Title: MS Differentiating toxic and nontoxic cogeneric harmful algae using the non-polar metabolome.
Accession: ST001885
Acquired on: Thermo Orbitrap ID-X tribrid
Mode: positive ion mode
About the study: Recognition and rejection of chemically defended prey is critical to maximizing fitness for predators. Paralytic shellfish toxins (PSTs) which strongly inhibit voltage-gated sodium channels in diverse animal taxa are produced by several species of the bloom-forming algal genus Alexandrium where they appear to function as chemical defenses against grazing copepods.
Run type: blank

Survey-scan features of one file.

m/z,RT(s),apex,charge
393.291,454,7.8e4,-
546.831,454,6.7e4,-
875.884,455,2.1e5,-
274.274,455,7.9e4,-
1477.418,455,7.4e4,-
488.872,455,1.5e5,-
623.681,455,6.3e4,-
1811.517,457,6.6e4,1
1177.329,457,5.7e4,1
1174.831,458,6.2e4,2
205.086,459,1.3e5,-
800.680,460,7.4e4,-
1540.436,461,4.1e5,1
1364.424,461,3.9e5,1
1539.436,461,2.6e5,-
1505.364,461,1.0e5,1
801.683,461,6.7e4,-
1551.437,461,5.9e4,1
685.436,461,5.5e4,-
1569.489,461,2.9e5,1
842.727,461,2.7e5,1
1520.340,461,1.8e5,1
856.742,461,1.5e5,1
173.448,461,8.2e4,-
1392.435,461,7.0e4,1
1555.473,461,6.6e4,1
302.144,462,1.7e5,-
1568.488,462,1.6e5,-
1519.339,462,1.2e5,-
225.209,462,1.0e5,-
1504.364,462,6.6e4,-
1484.386,462,6.4e4,1
682.806,462,5.9e4,-
216.923,462,1.9e5,-
441.298,462,8.1e4,-
371.101,462,6.4e4,-
1885.535,462,5.1e4,1
1213.340,463,7.1e4,2
968.770,464,5.5e4,1
700.627,466,1.3e5,1
740.677,466,7.7e4,1
918.755,466,5.6e4,1
742.674,466,3.7e5,1
756.690,466,1.7e5,1
655.569,466,6.9e4,-
1438.443,468,3.2e5,1
1593.358,468,1.4e5,-
766.692,468,6.5e4,1
770.851,468,6.2e4,-
1642.507,469,1.9e5,1
415.273,469,9.9e4,-
1630.491,469,6.6e4,1
320.256,469,5.2e4,-
1557.403,469,5.0e4,1
1613.455,469,2.0e5,-
702.864,469,1.2e5,-
1579.384,469,1.0e5,1
792.708,469,6.4e4,1
1614.455,470,3.5e5,1
1594.358,470,1.7e5,1
380.280,470,7.8e4,-
1626.456,470,7.2e4,1
393.291,471,8.7e4,-
634.876,471,9.7e4,-
754.692,471,5.4e4,1
637.697,472,1.0e5,1
651.713,472,9.1e4,1
550.592,472,6.6e4,1
218.920,472,6.6e4,-
768.744,472,1.0e5,1
689.606,472,9.0e4,1
430.244,472,5.2e4,-
754.729,473,2.1e5,1
903.915,473,1.5e5,1
684.650,473,1.4e5,1
410.856,473,7.1e4,-
384.207,473,6.0e4,-
645.579,473,5.7e4,-
366.264,474,9.2e4,-
780.708,474,6.2e4,1
894.755,475,8.6e4,1
1540.474,475,7.5e4,1
868.739,475,6.1e4,1
818.724,475,6.0e4,-
1513.463,476,4.7e5,1
1512.462,476,2.9e5,-
1687.474,476,1.9e5,-
1717.526,477,2.8e5,1
216.923,477,1.8e5,-
488.872,477,1.7e5,-
1668.377,477,1.7e5,1
1667.376,477,9.1e4,-
1653.402,477,7.6e4,1
150.027,477,7.3e4,-
714.643,477,6.3e4,1
490.869,477,5.6e4,-
686.612,477,3.4e5,1
1688.474,477,3.2e5,1
1716.525,477,1.5e5,-
393.291,477,7.7e4,-
1631.421,477,5.3e4,1
1703.511,477,5.1e4,1
412.853,477,5.1e4,-
691.567,478,3.9e5,1
756.690,478,1.7e5,1
770.706,478,1.2e5,1
806.723,478,6.1e4,1
612.556,478,5.4e4,-
211.194,478,5.2e4,-
158.964,479,1.1e5,-
393.291,479,7.1e4,-
760.822,480,8.3e4,-
480.841,481,5.2e4,-
691.418,482,6.5e4,-
393.291,483,8.8e4,-
608.877,483,8.7e4,-
1614.492,483,8.3e4,1
279.159,483,4.7e5,-
1587.482,483,4.6e5,1
1586.481,483,2.7e5,-
838.839,483,5.7e4,-
1728.421,484,8.1e4,1
474.435,484,6.5e4,-
1747.477,484,4.4e5,1
1742.396,484,1.4e5,1
1790.544,485,1.6e5,1
1741.395,485,8.0e4,-
1706.441,485,6.0e4,1
1360.378,485,6.0e4,2
1761.493,486,1.4e5,1
393.291,486,8.3e4,-
1727.422,486,8.0e4,-
773.663,486,6.3e4,-
799.679,486,6.1e4,-
1362.377,486,5.3e4,-
624.847,486,1.0e5,-
838.786,486,6.7e4,1
356.909,486,5.2e4,-
769.711,487,9.0e4,-
692.835,488,1.3e5,-
794.723,489,2.8e5,-
1405.154,489,4.2e5,-
413.308,489,2.9e5,-
705.931,489,2.6e5,-
1075.891,489,2.2e5,-
695.385,489,2.1e5,-
393.291,489,1.4e5,-
566.889,490,2.4e5,-
983.735,490,2.1e5,1
841.558,490,1.3e5,-
1665.497,491,3.1e5,-
763.541,491,3.0e5,-
361.222,491,2.2e5,-
1851.249,491,2.1e5,-
173.449,491,5.2e5,-
1404.149,491,4.0e5,-
228.196,491,1.9e5,-
820.739,492,2.5e5,-
846.755,492,2.0e5,-
1660.499,492,3.4e5,-
498.901,492,2.5e5,-
723.553,492,1.4e5,-
872.771,492,1.3e5,-
702.864,492,1.2e5,-
1821.496,493,2.8e5,1
362.926,493,2.6e5,-
1864.564,493,2.2e5,1
723.564,493,1.5e5,-
1816.415,493,8.6e4,-
556.860,494,1.5e5,-
158.964,494,1.4e5,-
1835.512,494,1.0e5,1
1818.414,494,9.3e4,1
699.596,494,5.1e4,-
808.739,494,1.1e5,-
932.950,494,6.4e4,-
658.541,494,6.3e4,-
876.802,494,5.1e4,-
205.086,495,1.4e5,-
1803.438,495,5.6e4,1
927.742,496,5.7e4,1
803.543,497,1.7e5,-
922.786,497,1.2e5,1
782.724,497,1.4e5,1
783.575,497,7.2e4,-
787.679,497,6.6e4,1
852.802,498,5.2e4,1
1734.518,499,2.2e5,1
1762.530,499,9.4e4,1
809.743,499,6.5e4,-
691.418,499,6.2e4,-
430.244,499,5.8e4,-
834.755,500,7.5e4,1
1910.530,501,1.5e5,1
1895.514,501,3.4e5,1
1938.582,501,1.3e5,1
1909.530,501,6.9e4,-
490.869,501,6.6e4,-
1889.432,502,6.2e4,1
624.847,502,1.1e5,-
714.643,502,7.7e4,1
719.598,502,5.9e4,1
216.923,503,1.6e5,-
737.555,504,8.1e4,1
732.600,504,7.4e4,1
415.273,505,1.0e5,-
1808.537,507,1.6e5,1
408.308,507,1.1e5,-
822.755,508,2.3e5,-
608.877,508,9.4e4,-
1983.548,508,5.2e4,-
866.817,509,1.0e5,1
827.710,509,1.0e5,1
1929.497,509,5.2e4,1
796.739,509,3.0e5,1
1984.548,509,1.2e5,1
880.833,509,8.3e4,-
173.449,509,6.2e4,-
1969.533,510,1.7e5,1
801.695,510,1.3e5,-
802.698,510,1.1e5,1
823.758,511,1.3e5,1
784.578,511,5.5e4,-
393.291,511,8.2e4,-
879.741,511,7.5e4,1
900.802,511,6.2e4,1
918.849,512,5.2e4,-
848.770,512,2.0e5,1
874.786,512,1.4e5,1
853.726,512,8.1e4,1
892.833,513,7.3e4,-
906.849,513,6.1e4,-
692.835,514,1.1e5,-
812.753,514,1.4e5,1
1882.555,514,1.3e5,1
756.690,514,6.1e4,-
932.864,514,5.7e4,-
239.149,514,5.2e4,-
728.659,515,4.3e5,1
733.614,515,3.5e5,1
798.737,515,2.5e5,1
1910.567,515,6.3e4,1
393.291,517,7.9e4,-
836.770,520,7.3e4,1
810.755,521,2.5e5,1
894.849,521,7.8e4,-
881.836,521,5.3e4,-
815.710,522,8.4e4,1
393.291,522,9.2e4,-
1987.584,522,6.0e4,1
701.642,522,5.0e4,1
804.547,523,8.2e4,-
1957.574,523,1.8e5,1
1956.573,523,7.9e4,-
634.876,530,1.1e5,-
393.291,530,8.6e4,-
828.810,530,6.2e4,-
250.178,530,5.5e4,-
902.817,531,3.2e5,1
907.772,531,1.4e5,1
972.895,531,1.1e5,1
876.802,532,2.7e5,1
881.757,532,1.2e5,1
502.316,532,1.1e5,-
946.880,532,9.6e4,1
986.911,532,8.2e4,1
216.923,532,1.8e5,-
850.786,533,2.7e5,1
960.895,533,6.9e4,1
824.770,533,4.5e5,1
855.741,533,1.4e5,1
920.864,533,1.0e5,1
934.880,533,7.5e4,1
829.726,534,1.9e5,1
894.848,534,1.6e5,1
558.857,534,5.6e4,-
908.864,535,1.1e5,1
852.792,535,5.1e4,-
420.885,535,1.9e5,-
478.844,535,6.7e4,-
924.859,536,5.7e4,1
294.939,538,9.7e4,-
677.649,538,6.0e4,-
429.240,539,1.8e5,-
540.889,540,7.9e4,-
838.786,541,9.3e4,-
430.914,541,3.2e5,-
173.448,541,5.9e4,-
896.797,541,5.8e4,-
474.435,543,7.4e4,-
838.838,543,5.5e4,-
393.291,545,8.9e4,-
422.882,545,7.0e4,-
415.273,546,1.0e5,-
760.822,546,8.2e4,-
226.951,546,4.6e5,-
394.301,546,1.6e5,1
839.789,546,6.0e4,-
393.291,547,7.2e4,1
472.902,547,5.6e4,-
441.297,551,8.4e4,-
614.818,551,6.9e4,-
410.856,554,7.2e4,-
904.833,556,1.2e5,-
905.836,556,1.1e5,1
173.448,556,5.9e4,-
948.895,557,5.5e4,1
962.911,557,5.2e4,1
1805.989,557,5.2e4,1
878.817,557,1.7e5,1
909.788,557,5.3e4,-
857.757,558,2.0e5,1
922.880,558,1.7e5,1
952.890,558,7.1e4,1
883.772,558,5.2e4,1
936.895,559,1.5e5,1
393.291,559,1.2e5,-
167.034,559,7.9e4,-
205.086,562,2.0e5,-
393.291,563,1.6e5,-
469.329,563,6.0e4,-
680.480,564,1.8e5,-
752.565,564,9.9e4,-
366.373,564,7.3e4,-
173.448,564,7.1e4,-
663.454,564,1.1e5,-
296.258,564,1.0e5,-
565.567,564,7.2e4,-
488.450,564,5.5e4,-
866.817,565,1.7e5,1
705.680,565,1.1e5,1
752.749,565,8.5e4,-
639.659,565,5.8e4,-
625.644,565,5.7e4,1
892.833,565,5.6e4,1
228.196,566,1.3e5,-
766.581,566,8.4e4,-
918.848,566,5.0e4,1
624.640,566,1.6e5,-
447.347,566,9.9e4,-
388.342,566,8.5e4,-
535.455,566,7.0e4,-
667.691,566,6.7e4,-
383.331,567,1.1e5,-
434.311,567,5.3e4,-
694.719,567,5.1e4,-
472.436,567,3.7e5,-
681.484,567,1.0e5,-
244.191,567,6.2e4,-
751.562,568,3.0e5,-
494.411,568,2.4e5,-
339.345,568,1.8e5,-
167.034,568,1.3e5,-
173.449,568,7.2e4,-
652.672,569,1.3e5,1
259.190,569,6.1e4,-
261.149,569,7.5e4,-
699.596,570,1.3e5,-
932.864,570,9.2e4,-
950.911,570,3.6e5,1
964.927,570,3.6e5,1
906.849,570,2.2e5,1
885.788,570,2.0e5,1
666.687,570,1.4e5,-
419.316,570,1.3e5,-
664.457,570,6.7e4,-
976.927,570,5.4e4,1
822.755,571,6.2e4,-
701.631,571,5.1e4,-
801.720,571,9.9e4,1
933.868,571,6.6e4,-
393.291,572,1.5e5,-
638.656,572,1.4e5,-
787.704,572,1.0e5,1
770.706,572,7.2e4,-
494.411,572,2.4e5,-
473.265,572,1.0e5,1
537.535,572,7.6e4,-
427.378,572,6.5e4,-
778.590,572,6.5e4,-
800.716,573,1.8e5,-
548.467,573,1.1e5,-
700.599,573,6.9e4,-
805.769,573,6.0e4,1
540.535,573,5.4e4,-
462.343,574,1.7e5,-
920.864,574,1.1e5,1
173.449,574,6.6e4,-
430.364,574,5.1e4,-
894.848,575,2.2e5,1
786.701,575,2.3e5,-
397.379,576,6.6e4,-
226.180,576,5.5e4,-
946.880,576,5.0e4,-
850.786,577,5.4e4,1
733.712,578,4.1e5,1
700.627,578,9.9e4,-
205.086,579,3.1e5,-
393.291,579,1.9e5,-
960.895,579,7.8e4,1
